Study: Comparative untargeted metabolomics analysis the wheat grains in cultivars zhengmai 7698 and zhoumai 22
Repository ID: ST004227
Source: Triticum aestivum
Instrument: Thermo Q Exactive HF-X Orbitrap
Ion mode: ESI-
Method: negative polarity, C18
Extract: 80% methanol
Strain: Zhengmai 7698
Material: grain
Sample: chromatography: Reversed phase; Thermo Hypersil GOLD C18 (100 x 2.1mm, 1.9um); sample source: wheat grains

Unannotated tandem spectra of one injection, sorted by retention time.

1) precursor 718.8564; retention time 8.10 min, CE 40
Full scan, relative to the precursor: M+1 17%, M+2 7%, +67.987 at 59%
• [52.9463,14%]
• [135.0152,16%]
• [288.8614,16%]
• [300.9626,33%]
• [301.0059,100%]
• [710.3593,27%]

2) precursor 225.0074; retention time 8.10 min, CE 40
• [74.9902,7%]
• [89.0232,26%]
• [157.0116,10%]
• [176.9980,4%]
• [179.0572,5%]
• [204.9893,15%]
• [208.9759,79%]
• [216.0773,17%]
• [216.1030,5%]
• [225.0067,100%]

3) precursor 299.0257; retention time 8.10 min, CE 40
• [150.9878,34%]
• [183.1410,16%]
• [184.1441,20%]
• [213.7703,51%]
• [237.2221,100%]
• [266.9684,17%]
• [278.9911,32%]
• [280.2400,16%]
• [281.2121,46%]
• [282.9953,53%]

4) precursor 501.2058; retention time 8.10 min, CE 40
• [77.8848,16%]
• [99.1022,19%]
• [112.9847,86%]
• [228.9639,23%]
• [297.2472,61%]
• [300.9635,52%]
• [301.0069,100%]
• [365.2359,48%]
• [441.0131,18%]

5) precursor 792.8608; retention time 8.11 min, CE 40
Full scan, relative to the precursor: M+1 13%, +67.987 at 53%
• [57.9982,33%]
• [209.0880,33%]
• [300.9697,100%]
• [301.0124,82%]
• [369.1367,37%]
• [384.7847,39%]
• [706.2015,34%]

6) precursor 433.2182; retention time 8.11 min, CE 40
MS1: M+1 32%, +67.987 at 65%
• [112.9845,100%]
• [132.9813,22%]
• [152.9953,32%]
• [160.9768,30%]
• [228.9654,31%]
• [284.9800,21%]
• [297.2438,95%]
• [300.9752,75%]
• [365.2294,95%]
• [393.0067,22%]

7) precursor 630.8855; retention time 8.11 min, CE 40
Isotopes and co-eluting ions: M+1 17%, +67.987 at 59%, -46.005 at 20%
• [160.0309,6%]
• [214.0703,100%]
• [222.0191,7%]
• [225.9504,6%]
• [238.1111,6%]
• [300.9892,31%]

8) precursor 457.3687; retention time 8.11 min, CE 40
• [81.0342,24%]
• [123.0438,73%]
• [177.1472,9%]
• [179.9698,8%]
• [277.3372,9%]
• [300.9707,32%]
• [301.0142,25%]
• [321.2104,36%]
• [437.0064,9%]
• [457.3742,100%]

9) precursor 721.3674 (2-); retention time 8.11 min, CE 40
• [187.9548,7%]
• [188.1587,7%]
• [214.1501,100%]
• [261.7742,7%]
• [301.0069,16%]
• [397.1364,8%]
• [498.8625,6%]
• [989.5228,9%]
• [1053.6702,8%]

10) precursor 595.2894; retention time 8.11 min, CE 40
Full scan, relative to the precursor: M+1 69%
• [78.9583,23%]
• [152.9790,14%]
• [152.9947,63%]
• [279.2368,31%]
• [300.9788,100%]
• [301.0207,31%]
• [406.6529,13%]
• [454.4434,13%]
• [595.2844,65%]

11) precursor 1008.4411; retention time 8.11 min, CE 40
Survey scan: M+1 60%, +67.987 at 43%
• [300.9709,100%]
• [301.0151,67%]
• [368.6792,24%]
• [688.8276,23%]
• [710.0816,72%]
• [767.0968,25%]
• [871.1136,27%]

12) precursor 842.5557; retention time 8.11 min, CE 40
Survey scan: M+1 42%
• [74.5766,28%]
• [81.1648,30%]
• [221.6006,51%]
• [221.6221,55%]
• [221.6516,25%]
• [300.9991,100%]
• [370.5592,25%]
• [513.3359,30%]
• [602.5680,26%]

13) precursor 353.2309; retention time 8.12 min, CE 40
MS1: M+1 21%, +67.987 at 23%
• [96.9600,5%]
• [120.9624,7%]
• [148.9565,19%]
• [216.9438,13%]
• [285.2101,6%]
• [285.2437,100%]
• [292.9876,3%]
• [300.9695,3%]
• [301.0102,5%]
• [353.2360,39%]

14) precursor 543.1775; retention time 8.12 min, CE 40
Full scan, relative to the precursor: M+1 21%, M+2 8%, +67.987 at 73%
• [112.9845,100%]
• [114.9098,5%]
• [180.9740,13%]
• [248.9637,7%]
• [271.2271,46%]
• [300.9687,15%]
• [301.0127,17%]
• [339.2155,59%]
• [378.0391,6%]
• [407.2052,12%]

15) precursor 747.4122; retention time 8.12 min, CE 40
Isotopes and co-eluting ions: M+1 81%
• [59.0130,34%]
• [221.1214,100%]
• [301.0034,83%]
• [306.3760,29%]
• [561.2744,39%]
• [747.4171,32%]

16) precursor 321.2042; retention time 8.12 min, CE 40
• [174.9571,5%]
• [213.9794,44%]
• [240.9940,3%]
• [252.9901,7%]
• [253.2170,17%]
• [254.9890,5%]
• [260.9969,3%]
• [273.1873,4%]
• [301.0067,5%]
• [321.2054,100%]

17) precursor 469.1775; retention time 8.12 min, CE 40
• [96.9593,14%]
• [112.9844,61%]
• [146.9610,18%]
• [174.9565,28%]
• [248.9630,17%]
• [265.1471,56%]
• [300.9879,76%]
• [333.2046,88%]
• [355.1801,100%]
• [401.1946,31%]

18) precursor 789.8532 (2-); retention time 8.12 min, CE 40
• [131.0444,11%]
• [212.8154,10%]
• [216.4931,100%]
• [223.6044,11%]
• [300.9971,18%]
• [621.7662,12%]

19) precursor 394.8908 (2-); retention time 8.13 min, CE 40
• [62.4609,29%]
• [78.9586,33%]
• [102.9476,75%]
• [146.9376,100%]
• [174.9579,17%]
• [190.9280,84%]
• [258.9181,26%]
• [300.9846,63%]
• [334.9979,14%]
• [374.9996,12%]

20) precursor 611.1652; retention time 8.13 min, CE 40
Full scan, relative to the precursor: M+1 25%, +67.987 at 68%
• [112.9855,93%]
• [300.9784,100%]
• [301.0179,62%]
• [464.0999,41%]

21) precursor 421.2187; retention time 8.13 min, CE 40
• [112.9857,21%]
• [120.9618,14%]
• [148.9561,87%]
• [216.9463,23%]
• [284.9324,27%]
• [285.2429,27%]
• [300.9724,31%]
• [301.0152,17%]
• [353.2361,20%]
• [375.3269,100%]

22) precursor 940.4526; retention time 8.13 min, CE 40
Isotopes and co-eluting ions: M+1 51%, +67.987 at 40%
• [220.8580,22%]
• [242.2485,19%]
• [300.9937,100%]
• [402.1613,16%]
• [429.1165,19%]

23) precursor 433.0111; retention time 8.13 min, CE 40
• [112.9857,27%]
• [152.9970,8%]
• [160.9766,14%]
• [214.1517,100%]
• [214.1781,17%]
• [284.9765,9%]
• [297.2455,15%]
• [301.0076,20%]
• [365.2358,29%]
• [433.0128,30%]

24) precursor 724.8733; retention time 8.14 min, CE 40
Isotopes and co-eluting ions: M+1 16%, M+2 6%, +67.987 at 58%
• [112.9847,92%]
• [114.9519,41%]
• [148.0681,43%]
• [159.1491,41%]
• [242.2044,44%]
• [300.9941,100%]
• [680.9988,50%]

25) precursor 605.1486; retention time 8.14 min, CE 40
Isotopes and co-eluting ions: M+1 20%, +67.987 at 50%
• [58.9252,10%]
• [174.9571,15%]
• [300.9908,100%]
• [597.6605,14%]

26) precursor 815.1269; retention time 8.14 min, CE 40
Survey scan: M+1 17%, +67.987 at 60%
• [73.0710,6%]
• [179.7922,6%]
• [213.9780,100%]
• [300.9986,23%]
• [306.7235,7%]
• [333.1180,6%]

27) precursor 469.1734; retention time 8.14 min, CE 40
• [112.9845,34%]
• [146.9617,17%]
• [174.9559,30%]
• [213.8199,39%]
• [213.8462,65%]
• [265.1521,24%]
• [300.9795,25%]
• [333.2053,28%]
• [355.1798,100%]
• [401.1948,21%]

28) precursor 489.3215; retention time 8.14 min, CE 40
• [112.9860,35%]
• [120.9628,26%]
• [148.9562,100%]
• [215.7642,89%]
• [216.9460,24%]
• [284.9329,54%]
• [285.2456,17%]
• [300.9759,16%]
• [353.2354,27%]
• [489.3231,70%]

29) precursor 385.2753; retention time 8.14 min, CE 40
• [112.9845,100%]
• [180.9724,16%]
• [248.9605,14%]

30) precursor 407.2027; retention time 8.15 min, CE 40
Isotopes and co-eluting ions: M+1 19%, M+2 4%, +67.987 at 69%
• [99.0811,3%]
• [112.9846,52%]
• [155.1443,3%]
• [199.0204,2%]
• [225.2251,5%]
• [271.2281,96%]
• [301.0019,12%]
• [311.2111,4%]
• [339.2153,100%]
• [386.9915,3%]
